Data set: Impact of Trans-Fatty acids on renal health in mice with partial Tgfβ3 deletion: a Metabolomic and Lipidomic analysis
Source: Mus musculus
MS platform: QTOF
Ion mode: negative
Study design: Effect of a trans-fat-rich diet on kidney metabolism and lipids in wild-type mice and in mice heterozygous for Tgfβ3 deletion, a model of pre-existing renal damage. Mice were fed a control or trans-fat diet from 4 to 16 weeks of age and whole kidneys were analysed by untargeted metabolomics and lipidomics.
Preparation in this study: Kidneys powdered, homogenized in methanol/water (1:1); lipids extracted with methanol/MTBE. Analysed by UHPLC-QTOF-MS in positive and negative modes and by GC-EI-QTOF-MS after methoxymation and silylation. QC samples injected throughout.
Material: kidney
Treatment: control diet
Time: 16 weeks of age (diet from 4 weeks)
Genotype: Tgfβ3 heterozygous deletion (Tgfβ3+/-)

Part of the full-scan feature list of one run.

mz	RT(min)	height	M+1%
119.009	8.87	1.1e3	-
816.538	8.91	1.2e3	-
956.981	8.92	2.0e3	82
374.955	8.94	2.7e3	-
596.011	8.99	1.8e3	-
256.934	8.99	1.7e3	-
376.951	8.99	1.3e3	-
226.967	9.01	1.4e3	-
413.003	9.02	1.7e3	-
818.550	9.06	1.3e3	-
451.969	9.06	1.2e3	-
152.898	9.06	1.0e3	-
255.943	9.07	1.1e3	-
68.996	9.07	1.0e3	-
521.993	9.09	2.4e3	-
402.976	9.09	1.1e3	-
448.977	9.12	1.8e3	-
449.972	9.19	1.9e3	-
301.932	9.21	1.5e3	-
799.140	9.22	1.0e3	-
311.962	9.22	1.0e3	-
522.993	9.24	1.1e3	-
130.888	9.24	9.7e2	-
597.011	9.24	9.6e2	-
460.003	9.29	2.5e3	-
812.536	9.29	1.1e3	-
329.960	9.29	1.1e3	-
533.023	9.31	2.5e3	-
534.021	9.31	2.0e3	-
754.502	9.31	1.0e3	-
948.990	9.32	2.1e3	97
792.493	9.32	1.4e3	44
800.130	9.32	1.1e3	76
327.958	9.32	9.9e2	-
755.078	9.34	2.5e3	-
180.900	9.34	2.2e3	-
173.871	9.36	2.1e3	-
174.878	9.36	1.4e3	-
138.907	9.36	1.3e3	-
176.951	9.37	1.3e3	-
974.930	9.37	1.0e3	-
320.887	9.41	3.0e3	-
239.904	9.41	2.1e3	-
202.929	9.41	1.1e3	-
122.931	9.41	1.1e3	-
529.238	9.41	1.0e3	-
950.946	9.41	9.5e2	-
221.948	9.42	3.1e3	-
930.941	9.42	3.1e3	-
560.215	9.42	2.3e3	34
552.268	9.42	1.7e3	45
548.187	9.42	1.6e3	45
531.238	9.42	1.5e3	-
554.223	9.42	1.2e3	-
485.275	9.42	1.2e3	-
916.620	9.42	1.0e3	-
528.238	9.42	9.7e2	-
546.189	9.44	1.6e3	-
564.251	9.44	1.5e3	-
495.324	9.44	1.4e3	-
299.027	9.44	1.4e3	-
611.319	9.44	1.1e3	-
307.856	9.46	3.5e3	-
338.874	9.46	2.5e3	-
131.951	9.46	1.0e3	-
597.305	9.46	1.0e3	-
262.859	9.49	1.6e3	-
99.945	9.52	1.1e3	-
176.950	9.54	1.3e3	-
740.487	9.54	9.4e2	53
183.011	9.54	9.4e2	-
756.076	9.61	2.2e3	-
188.948	9.62	9.8e2	-
754.077	9.67	3.4e3	-
920.594	9.67	2.1e3	60
241.058	9.67	1.0e3	-
757.076	9.67	9.9e2	-
198.892	9.69	1.0e3	-
301.932	9.76	1.4e3	-
218.884	9.76	1.0e3	-
799.532	9.77	1.5e3	-
297.047	9.77	1.2e3	-
114.949	9.81	1.2e3	-
207.979	9.81	9.9e2	-
798.528	9.82	3.0e3	-
225.004	9.82	1.3e3	-
281.966	9.82	1.1e3	-
577.085	9.84	1.7e3	-
386.985	9.84	9.6e2	-
745.048	9.86	1.1e3	-
842.548	9.86	1.1e3	-
866.553	9.87	1.1e3	-
180.917	9.91	1.7e3	-
374.955	9.92	3.0e3	-
742.503	9.92	1.3e3	-
726.118	9.97	1.1e3	-
311.963	9.97	1.1e3	-
779.505	9.97	9.7e2	-
376.951	10.01	1.5e3	-
651.104	10.01	1.5e3	-
